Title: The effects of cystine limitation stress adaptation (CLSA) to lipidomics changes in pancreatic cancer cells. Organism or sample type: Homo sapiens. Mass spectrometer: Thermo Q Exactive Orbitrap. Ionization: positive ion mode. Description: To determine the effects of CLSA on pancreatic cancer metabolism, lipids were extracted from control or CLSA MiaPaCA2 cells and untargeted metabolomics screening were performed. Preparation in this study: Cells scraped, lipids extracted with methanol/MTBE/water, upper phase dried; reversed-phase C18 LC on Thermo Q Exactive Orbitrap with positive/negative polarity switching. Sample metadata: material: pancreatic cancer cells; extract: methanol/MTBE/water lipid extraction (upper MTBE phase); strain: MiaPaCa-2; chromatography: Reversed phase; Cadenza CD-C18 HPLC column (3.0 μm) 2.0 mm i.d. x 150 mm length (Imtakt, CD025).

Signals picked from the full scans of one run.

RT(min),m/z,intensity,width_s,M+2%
21.84,804.5746,1.6e6,18,-
21.84,197.4035,6.9e5,15,-
21.88,768.5897,5.1e6,15,-
21.88,788.6927,4.9e6,18,-
21.88,662.5717,3.5e6,12,-
21.88,846.6365,2.4e6,10,-
21.88,717.5622,5.9e5,10,-
21.88,235.1693,5.6e5,18,-
21.91,572.5252,4.3e6,9,-
21.91,732.5881,3.1e6,12,-
21.91,874.6683,1.4e6,15,-
21.96,970.7191,4.8e6,18,22
21.96,823.6394,2.0e6,10,-
21.96,806.6057,9.9e5,18,-
21.96,848.6148,9.4e5,17,-
21.96,184.0732,8.6e5,10,-
21.99,784.5832,4.2e6,19,-
21.99,672.5924,2.9e6,11,-
21.99,863.7214,2.0e6,10,-
21.99,190.6487,1.3e6,10,-
21.99,742.5745,9.7e5,11,-
21.99,794.6054,8.7e5,11,-
21.99,833.6509,7.3e5,15,-
21.99,721.5588,3.3e5,15,-
22.05,780.5902,5.4e6,17,-
22.05,900.6836,6.4e5,11,-
22.08,144.1747,5.2e6,23,-
22.08,776.5796,1.2e6,12,-
22.08,796.6204,6.4e5,14,-
22.14,796.5848,3.6e6,12,-
22.14,892.6791,2.9e6,14,-
22.14,1263.8307,2.6e6,12,-
22.14,418.2801,2.3e6,15,-
22.14,808.6210,2.2e6,12,-
22.14,153.1387,1.8e6,20,-
22.14,918.6872,1.7e6,14,-
22.14,390.2848,1.3e6,18,-
22.14,346.2224,1.1e6,15,-
22.14,408.2230,1.1e6,63,-
22.14,1281.8602,1.0e6,12,-
22.14,346.2586,1.0e6,15,-
22.14,334.2223,7.7e5,12,-
22.14,358.2589,7.6e5,17,-
22.14,787.6394,6.7e5,10,-
22.14,230.2116,5.7e5,14,-
22.19,624.6408,5.6e6,12,-
22.19,688.6242,5.2e6,12,-
22.19,638.6561,4.1e6,12,-
22.19,704.6547,3.9e6,18,-
22.19,702.6397,3.3e6,12,-
22.19,798.5995,2.6e6,17,-
22.19,782.6491,2.4e6,14,-
22.19,629.5504,2.3e6,12,-
22.19,716.5593,2.2e6,17,-
22.19,732.5538,5.9e5,34,-
22.19,223.0966,3.3e5,31,-
22.24,768.5514,4.4e6,17,-
22.24,603.5341,1.5e6,12,-
22.24,744.5905,1.2e6,15,-
22.28,847.6898,5.3e6,17,21
22.28,805.6428,2.8e6,17,-
22.28,605.5369,1.8e6,11,-
22.28,819.6593,1.7e6,14,-
22.28,605.5529,1.2e6,11,-
22.28,186.6407,1.1e6,11,-
22.28,596.5615,1.1e6,14,-
22.34,833.6745,1.8e6,11,-
22.34,466.2652,6.6e5,23,-
22.38,844.6065,5.7e6,12,-
22.38,808.6659,4.5e6,21,15
22.38,798.6370,3.6e6,15,-
22.38,912.7077,3.3e6,15,-
22.38,837.6850,1.1e6,26,-
22.38,448.2545,5.2e5,41,-
22.38,352.1967,4.9e5,53,-
22.38,288.2533,4.2e5,21,-
22.43,822.6375,4.6e6,16,-
22.43,570.5460,4.3e6,16,-
22.43,746.6642,3.0e6,12,-
22.43,654.6386,2.0e6,12,-
22.43,996.8023,1.3e6,10,-
22.43,854.6624,1.1e6,15,-
22.43,553.5188,9.5e5,15,-
22.43,374.2903,7.0e5,13,-
22.43,432.2596,5.5e5,24,-
22.43,632.5975,5.3e5,16,-
22.43,242.2843,5.2e5,37,-
22.43,447.3147,4.5e5,17,-
22.43,378.3003,4.1e5,66,-
22.43,504.3178,3.7e5,27,-
22.49,680.6190,5.7e6,13,-
22.49,144.1747,5.3e6,13,-
22.49,718.5747,4.3e6,19,-
22.49,694.6348,4.1e6,13,-
22.49,708.6502,3.5e6,13,-
22.49,643.5274,2.2e6,13,-
22.49,420.2593,2.1e6,66,-
22.49,688.5877,2.1e6,10,-
22.49,376.2331,1.9e6,72,-
22.49,380.2280,1.3e6,28,-
